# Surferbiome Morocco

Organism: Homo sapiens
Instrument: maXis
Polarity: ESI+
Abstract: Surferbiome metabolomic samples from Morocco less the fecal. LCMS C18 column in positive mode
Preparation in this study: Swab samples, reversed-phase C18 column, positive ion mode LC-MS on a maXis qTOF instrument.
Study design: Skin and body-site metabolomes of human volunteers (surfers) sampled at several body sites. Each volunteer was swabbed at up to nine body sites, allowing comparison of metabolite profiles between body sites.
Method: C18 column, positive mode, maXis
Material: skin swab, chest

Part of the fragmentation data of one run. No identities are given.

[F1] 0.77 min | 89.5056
MZ	Abundance [%]
77.0065	5
77.9966	22
79.0168	5
81.9378	5
82.9934	4
86.9129	3
86.9629	4
87.0025	100
87.1076	2
88.0051	5

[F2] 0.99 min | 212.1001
MZ	Abundance [%]
89.0554	4
98.0592	3
105.0332	25
105.0721	3
106.0407	4
110.0695	4
119.1312	4
125.0584	7
126.9896	3
133.0848	3
135.1198	2
141.0528	3
145.0111	4
148.8787	3
148.9272	3
149.0594	100
150.0641	10
150.1037	5
151.0379	4
151.0648	5
151.1112	5
152.0143	5
153.0515	4
153.0970	3
160.9833	2
167.0660	7
167.1167	3
175.1122	4
176.1502	4
177.0537	4
177.1330	4
183.1510	4
193.1169	4
195.0721	4
195.0943	3
212.0979	5

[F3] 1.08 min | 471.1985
MZ	Abundance [%]
132.1050	23
157.0801	26
163.0733	20
167.0421	15
183.0927	22
210.8345	27
216.0592	17
221.0698	25
224.0830	21
225.1058	19
233.0803	24
234.0895	18
237.1072	16
245.0702	20
261.1079	78
261.1645	20
262.1129	27
269.1318	15
285.1539	21
311.2502	20
313.2103	16
315.1870	15
336.0139	24
337.1028	100
338.1057	53
346.0317	19
349.0482	16
363.0650	17
367.1406	18
371.9862	21
372.1050	18
392.1664	16
411.2574	16
429.2357	19
451.2691	23
456.1469	16

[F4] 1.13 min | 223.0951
MZ	Abundance [%]
91.0286	35
110.9766	29
114.9997	33
137.1331	41
141.0884	28
141.9563	44
157.0804	45
159.9712	44
164.1492	18
165.0265	33
167.0732	43
176.0766	39
181.0491	29
182.1582	27
183.1011	29
187.0630	42
187.2289	4
195.1207	35
203.0909	31
204.1405	38
206.1478	39
207.1393	39
223.0922	100

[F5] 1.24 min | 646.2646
MZ	Abundance [%]
105.0476	9
144.9082	8
149.0596	100
150.0623	20
151.1283	8
160.9934	16
163.0557	11
184.0597	11
258.1072	9
263.1263	10
281.0335	9
315.1248	34
316.1479	8
332.1492	37
332.9457	8
334.1656	8
337.1082	54
337.1739	11
337.2250	12
338.1017	9
339.1039	8
343.0505	8
351.0493	14
352.1117	11
358.0939	8
371.0515	8
384.0874	12
394.9705	8
429.1330	11
443.0641	9
483.1205	11
489.0898	10
498.5518	10
513.0860	10
557.0401	11
595.2252	10

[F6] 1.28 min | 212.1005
MZ	Abundance [%]
89.0554	3
95.0821	4
98.1084	4
105.0329	36
105.8765	2
106.0362	4
107.0456	3
109.0271	4
111.0561	3
132.0549	4
133.0252	4
133.1009	3
135.0816	5
136.1176	2
144.9825	4
149.0601	100
149.0922	5
149.1359	2
150.0627	16
150.9769	1
151.0453	2
151.0648	5
151.1552	3
152.0437	4
153.0626	4
153.0897	3
165.0570	1
167.0653	4
193.1252	4
193.1473	1
194.1626	4
195.0222	2
195.0621	5
195.1298	6
203.8507	1
203.8876	3

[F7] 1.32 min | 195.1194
MZ	Abundance [%]
82.0243	36
97.0617	45
98.1064	5
104.9478	30
110.0486	37
111.0770	49
117.9516	39
122.0191	53
131.0858	44
135.0851	51
136.0480	38
136.0710	100
136.9445	39
139.0040	39
151.0428	38
152.8364	35
158.9719	37
159.0972	34
167.0679	52
177.1013	29
195.1212	52

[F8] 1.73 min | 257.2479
MZ	Abundance [%]
82.0692	32
85.0988	29
95.0859	43
103.0745	79
105.0322	58
105.0741	28
111.0749	32
117.0920	37
129.0860	27
131.0493	29
135.0805	25
139.9971	26
140.1500	24
142.1030	27
153.0945	27
153.1216	33
160.9919	38
163.0769	83
164.0756	38
165.0824	42
181.0916	27
183.0981	34
185.0594	42
191.0780	44
195.0332	35
199.0626	27
216.0329	37
221.0728	46
221.1556	27
233.2114	25
239.0887	29
239.1507	78
239.2424	24
240.0425	25
241.0229	39
257.2498	100

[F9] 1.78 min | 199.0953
MZ	Abundance [%]
81.0353	68
85.0255	28
93.0730	47
94.8632	59
95.0511	45
99.0420	37
106.0340	47
107.0888	55
109.0603	55
117.0316	45
119.0835	34
123.0379	46
135.0806	43
140.0513	41
149.0583	41
153.0903	38
155.0192	66
155.0711	48
157.0504	39
158.0109	29
158.0784	48
158.9544	50
158.9970	40
160.9923	52
161.9913	57
164.0752	38
165.1898	60
174.9729	48
176.9823	31
179.9913	76
180.1060	36
180.9500	31
181.0874	100
182.0856	36
197.0038	35
199.0951	39

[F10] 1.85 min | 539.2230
MZ	Abundance [%]
97.0285	5
127.0345	5
129.8302	7
138.0607	8
185.0834	5
195.0528	5
195.0750	6
200.0596	6
223.1290	5
224.0921	5
225.1113	20
226.1143	5
253.0797	8
267.0620	8
283.0165	5
306.8717	8
334.0930	5
337.1050	100
337.2397	7
338.1138	27
338.1676	8
339.1187	7
340.1335	6
340.9662	6
353.1719	5
359.0652	6
365.1365	7
383.0948	6
384.1071	5
405.1451	5
410.1177	5
437.0386	6
461.6663	7
509.1897	6
527.9479	5
537.2929	5

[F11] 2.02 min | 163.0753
MZ	Abundance [%]
93.0730	18
95.0879	24
97.9883	8
98.0670	22
105.0313	41
109.0623	9
112.9875	22
116.0315	26
122.0629	18
123.0466	18
125.0614	26
131.0311	22
139.0531	16
140.0041	19
140.0323	18
145.0781	16
145.0949	19
153.0527	24
158.0358	26
160.0564	21
163.0745	100

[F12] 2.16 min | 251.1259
MZ	Abundance [%]
91.0512	26
91.0683	39
101.0542	22
107.0835	26
113.0235	31
113.0573	26
122.0630	28
133.1032	18
141.0080	21
147.0217	20
152.0731	23
155.1082	29
159.0571	19
170.9312	23
171.0690	24
181.0810	29
183.0417	19
187.0927	19
189.0583	25
189.1239	23
189.1430	29
197.0986	30
197.9312	19
201.0871	30
204.0777	19
205.1213	30
215.1258	22
218.1095	19
229.0801	27
233.0810	26
235.0578	25
235.1005	24
238.0020	26
246.8099	27
249.0636	28
251.1240	100

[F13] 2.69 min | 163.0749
MZ	Abundance [%]
82.0063	11
100.9923	22
103.0947	22
105.0323	58
113.9617	12
117.0724	20
118.1287	15
127.0748	19
131.0494	13
132.0549	18
135.1175	15
139.9783	11
163.0747	100

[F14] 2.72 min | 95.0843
MZ	Abundance [%]
83.0356	13
95.0842	100

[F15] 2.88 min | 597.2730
MZ	Abundance [%]
157.0978	24
181.0463	24
194.1183	16
197.0803	40
199.1160	22
207.1392	16
211.0657	19
211.1716	17
217.1217	32
221.0716	15
235.1326	46
236.1344	19
236.1992	15
249.1138	72
250.1174	16
252.1350	15
253.1409	73
254.0768	15
254.1477	17
267.1222	45
271.1588	27
281.1339	24
283.1519	31
283.2153	22
288.7910	18
289.1642	77
307.1504	30
313.0963	18
337.1058	100
338.1089	28
338.2078	15
339.1426	17
353.1963	16
435.1657	15
436.1593	15
438.0990	15

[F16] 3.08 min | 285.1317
MZ	Abundance [%]
85.8763	6
96.0479	6
99.0083	6
99.0455	6
107.0848	8
125.0582	20
125.0961	8
127.0770	10
127.1128	7
135.0793	9
139.0765	7
143.0857	8
153.0513	9
159.1172	6
173.7915	7
183.0993	14
184.1055	11
191.0725	6
203.1218	6
207.1018	6
220.1045	8
224.0354	6
231.1487	8
237.0919	6
243.2284	6
249.1750	8
251.1982	7
264.0977	8
265.1130	7
267.1933	8
268.1252	6
269.1412	8
270.1283	6
273.0923	7
283.1468	10
285.1326	100

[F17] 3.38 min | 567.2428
MZ	Abundance [%]
95.0957	11
99.0420	11
105.0334	16
177.1463	12
181.0493	100
181.0844	12
182.0542	31
182.8239	11
184.0750	29
199.0594	12
207.1374	34
207.1848	12
208.1330	11
209.1426	11
215.1411	12
232.0987	12
247.1286	11
251.1616	11
270.1733	11
292.1178	12
309.0629	14
314.0835	11
319.1487	12
325.2000	11
337.1649	11
343.1045	30
355.1395	13
365.1324	14
379.2137	11
395.0495	11
405.2249	11
408.0710	11
409.1462	11
464.1210	12
503.1652	11
536.6892	12

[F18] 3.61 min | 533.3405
MZ	Abundance [%]
89.0577	83
95.0433	50
109.0623	43
109.1038	43
123.0422	48
125.1001	61
131.0697	46
133.0852	100
151.0362	46
164.0801	46
164.1107	42
177.0641	44
177.1130	48
179.1254	51
191.1037	66
201.1265	51
203.0962	48
221.1319	56
223.1674	42
265.1550	44
275.1196	54
276.1493	47
279.1270	44
288.1628	43
321.1288	64
321.1696	60
331.1038	50
332.1625	44
333.1305	44
337.1076	75
339.2575	43
477.3178	52
496.2550	44
497.3982	43
517.2366	57
525.3314	50

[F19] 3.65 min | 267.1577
MZ	Abundance [%]
81.0692	28
87.0408	26
91.0568	31
100.0455	28
101.0581	49
109.0852	30
111.0770	24
123.0775	24
132.9518	23
133.1008	29
153.1240	37
156.1075	24
163.1114	25
171.1023	29
180.0792	27
181.1157	27
183.1013	24
189.1004	31
189.1210	50
192.9980	32
198.1045	28
199.1074	31
206.1331	25
212.0891	23
213.1268	26
219.1355	24
219.1646	29
226.1014	28
232.1506	25
234.1047	25
237.1439	37
239.1164	32
241.1031	25
249.1450	36
265.1356	24
267.1558	100

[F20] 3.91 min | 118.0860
MZ	Abundance [%]
117.0844	15
117.1822	15
118.0849	100
118.2153	4
118.2758	13

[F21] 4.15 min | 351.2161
MZ	Abundance [%]
99.0836	21
101.0543	19
104.1085	16
111.0792	21
112.0885	17
125.0616	18
127.0368	18
128.0695	17
131.0836	21
133.0849	17
143.0645	17
147.1134	16
149.0923	18
151.0722	18
159.1149	21
161.1323	18
167.1399	16
169.0936	19
174.0958	19
178.1612	16
184.0760	21
195.0972	31
227.1467	16
239.1259	17
249.1485	16
251.1366	19
262.1342	18
282.0910	24
315.1965	19
316.1940	17
333.2087	34
335.0822	17
335.2092	16
343.6695	20
349.1989	33
351.2196	100

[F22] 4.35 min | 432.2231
MZ	Abundance [%]
95.0472	21
109.0646	20
116.0595	23
118.0822	23
121.0811	22
124.1009	28
133.1010	74
145.1014	22
149.0585	57
150.0616	32
163.1101	24
175.1113	75
191.1099	20
199.1441	24
225.1187	32
227.0929	24
227.1248	41
235.1325	100
236.1382	39
239.1276	26
246.0955	21
249.1893	20
261.1053	21
268.1450	20
276.2059	27
288.1463	22
293.1386	22
295.1534	48
296.1524	24
307.1156	38
339.1811	21
355.1763	35
395.2817	26
414.2263	30
430.2541	21
430.2932	40

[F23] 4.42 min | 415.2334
MZ	Abundance [%]
95.0843	16
97.0985	20
107.0838	13
111.0813	10
121.1008	10
123.0799	9
125.0982	15
135.0783	9
143.1001	9
167.1074	9
171.1011	26
171.1289	9
189.1088	30
189.1335	10
191.1277	9
195.1000	9
211.1467	9
219.2208	9
227.1284	29
227.1623	9
229.1429	9
233.1237	9
236.1412	15
245.1341	12
253.1436	12
265.0097	10
308.0674	11
335.2226	9
363.2549	12
379.2162	13
379.2415	10
397.2224	9
397.2508	9
413.2103	9
413.2554	11
415.2331	100

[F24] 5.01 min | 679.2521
MZ	Abundance [%]
81.0693	4
119.0945	4
124.0921	4
155.0886	4
207.1050	4
210.1543	4
245.1389	7
249.1172	4
249.1454	4
251.2144	4
259.1401	4
307.1935	5
337.1065	34
337.2346	4
338.1057	7
338.2702	5
349.2145	4
351.2146	4
355.2448	4
365.1368	100
366.1421	11
367.1436	4
387.2628	4
393.2211	5
396.6907	4
415.2304	5
443.2517	4
448.3988	5
463.2715	5
599.3408	4
601.3882	4
623.4987	5
656.5059	4
665.3744	5
677.3898	10
677.4288	5

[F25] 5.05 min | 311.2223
MZ	Abundance [%]
95.0492	43
95.0886	55
99.0802	76
107.0826	40
113.0932	39
121.0643	43
121.1029	39
123.1151	39
129.0838	42
133.1009	52
135.1152	63
143.1073	40
149.1391	51
151.1137	39
157.0895	52
159.1160	80
163.1064	38
169.1240	39
175.0933	55
189.0637	39
193.1583	54
195.1447	42
197.0874	50
209.1710	39
257.1961	76
258.1952	44
264.1882	38
266.2147	38
275.2014	77
276.2024	70
291.0757	41
293.2104	100
294.1872	39
295.1802	56
295.2359	42
302.6794	38

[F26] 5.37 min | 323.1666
MZ	Abundance [%]
107.0868	20
109.1039	17
111.0813	18
115.0380	17
121.0264	17
143.1096	17
150.0599	15
155.1206	18
161.0579	19
163.1471	19
165.0697	20
175.0781	20
176.0881	17
177.0914	20
189.1157	17
191.1111	24
195.0999	15
201.1351	25
215.1545	16
224.1427	15
229.1236	17
232.1048	16
233.1903	17
251.0314	15
253.1191	16
254.1021	16
259.1663	24
269.1125	16
289.1796	25
289.2245	15
305.1899	22
307.1956	21
307.2549	15
321.2045	23
321.2433	27
323.1641	100

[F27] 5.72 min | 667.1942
MZ	Abundance [%]
133.1032	13
147.1158	12
150.0599	12
163.1395	11
165.0877	13
174.0958	11
175.1202	12
184.0652	12
187.0748	11
187.1118	10
223.1510	11
254.1434	11
265.1424	11
302.1749	11
337.1068	32
337.2339	14
338.1119	16
351.2055	14
351.2593	11
351.7650	13
353.0773	100
353.2164	12
354.0818	24
354.2375	14
355.0805	18
371.2087	13
511.1595	14
540.3246	11
563.4866	11
657.8508	12
663.3124	12
663.3516	11
664.3491	22
664.4174	17
665.3394	30
665.4380	12

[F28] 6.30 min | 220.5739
MZ	Abundance [%]
81.0352	46
95.0549	26
95.0840	34
105.0346	75
106.0340	31
111.0812	32
130.0771	4
132.1302	20
135.1174	14
160.9831	33
162.9135	15
163.0719	73
179.0084	36
189.0473	24
197.0148	40
200.0566	50
203.0906	26
209.0603	100
209.1925	23
211.0425	10
215.0203	26
218.0713	31

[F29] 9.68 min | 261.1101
MZ	Abundance [%]
90.9771	10
136.0803	18
157.0825	11
203.0621	10
203.1273	14
207.1359	9
214.1407	16
217.0917	12
227.1739	10
235.1612	16
238.2961	9
242.1505	16
245.0016	11
261.1115	100

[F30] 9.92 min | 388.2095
MZ	Abundance [%]
90.9752	86
107.9647	88
133.1075	64
149.0725	9
163.0782	86
184.8822	52
195.9974	32
205.0412	76
212.0309	9
218.9231	92
226.9605	18
230.1611	9
242.9398	65
281.1829	100
297.1501	77
309.1737	70
323.0450	52
343.1566	36
345.6541	9
354.8992	30
369.2418	79
370.2318	65
371.2346	70
373.2443	89
377.1332	9
386.2910	50

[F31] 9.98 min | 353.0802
MZ	Abundance [%]
90.9755	13
109.1020	14
137.8324	13
150.0113	8
166.9242	10
186.9326	10
192.8631	8
219.9014	8
228.1457	16
230.1474	13
231.1362	14
250.9404	10
252.8649	8
253.1463	10
271.8820	12
275.1960	9
286.8824	12
287.2327	13
290.0697	11
296.1519	14
296.2916	13
304.8591	9
307.0880	10
308.9021	11
320.1976	10
326.8911	8
327.0780	13
330.8819	9
334.3108	9
340.3831	8
341.8554	9
351.1755	12
351.1911	9
351.1997	11
351.2547	10
353.0808	100

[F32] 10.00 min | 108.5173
MZ	Abundance [%]
77.0004	22
77.9961	15
82.9958	19
86.0035	46
87.0029	100
87.0170	14
96.0079	68
98.0125	39
98.0356	7
99.0123	14
99.0341	4
99.9959	6
107.0169	22
